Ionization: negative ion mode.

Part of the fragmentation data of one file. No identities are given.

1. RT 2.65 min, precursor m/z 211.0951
>50%: 211.0950

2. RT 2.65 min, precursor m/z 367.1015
>50%: 367.1016

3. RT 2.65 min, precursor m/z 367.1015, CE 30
>50%: 323.1121

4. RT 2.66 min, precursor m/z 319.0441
>50%: 317.0285,319.0444

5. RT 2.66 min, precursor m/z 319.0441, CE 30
>50%: 72.7275,96.8576,137.0221

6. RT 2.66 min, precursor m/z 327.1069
>50%: 327.1071
<4%: 323.1129

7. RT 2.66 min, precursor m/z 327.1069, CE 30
>50%: 165.0526

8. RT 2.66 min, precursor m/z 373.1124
>50%: 373.1127

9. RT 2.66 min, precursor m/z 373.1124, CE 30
>50%: 165.0527
15-50%: 72.4662,96.8624

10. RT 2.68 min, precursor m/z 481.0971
>50%: 481.0977

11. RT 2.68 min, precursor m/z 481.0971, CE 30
>50%: 96.8605,125.0214,193.0109,481.0959
15-50%: 73.0207,165.0156

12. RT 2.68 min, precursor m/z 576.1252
>50%: 576.1252

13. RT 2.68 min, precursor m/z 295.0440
>50%: 295.0443

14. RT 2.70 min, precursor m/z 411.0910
>50%: 411.0910

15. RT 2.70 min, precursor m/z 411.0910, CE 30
>50%: 135.0270
15-50%: 231.0639
4-15%: 75.0061,96.8585,203.0692
<4%: 249.0746

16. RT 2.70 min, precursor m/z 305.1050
>50%: 305.1051

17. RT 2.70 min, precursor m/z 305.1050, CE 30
>50%: 305.1043
15-50%: 96.9572
4-15%: 79.9548,96.8593

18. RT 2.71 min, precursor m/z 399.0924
>50%: 399.0924
4-15%: 389.0634
<4%: 191.0320,331.0443,333.0598,353.0858,391.0609,395.0969

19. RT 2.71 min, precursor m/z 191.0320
>50%: 191.0320

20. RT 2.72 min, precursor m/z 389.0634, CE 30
>50%: 191.0319
15-50%: 96.8601

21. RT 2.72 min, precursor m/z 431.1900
>50%: 431.1903
4-15%: 211.0952
<4%: 212.0986

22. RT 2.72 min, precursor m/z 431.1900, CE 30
>50%: 385.1861

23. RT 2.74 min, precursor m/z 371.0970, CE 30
>50%: 191.0322
15-50%: 96.8589,371.0967

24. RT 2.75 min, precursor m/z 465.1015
>50%: 323.0757,465.1022
4-15%: 324.0804

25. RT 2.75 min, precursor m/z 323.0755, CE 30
>50%: 96.8603,159.0263

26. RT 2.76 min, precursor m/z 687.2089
>50%: 687.2108

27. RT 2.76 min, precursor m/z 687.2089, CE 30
>50%: 151.0737,357.1168

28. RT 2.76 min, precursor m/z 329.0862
>50%: 329.0862
4-15%: 253.0327
<4%: 254.0351

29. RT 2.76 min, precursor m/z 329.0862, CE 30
>50%: 167.0318
15-50%: 96.8564,96.8636,123.0423,191.0320
4-15%: 209.0412,329.0866

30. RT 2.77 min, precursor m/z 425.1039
>50%: 357.1184
15-50%: 358.1199
<4%: 359.1214
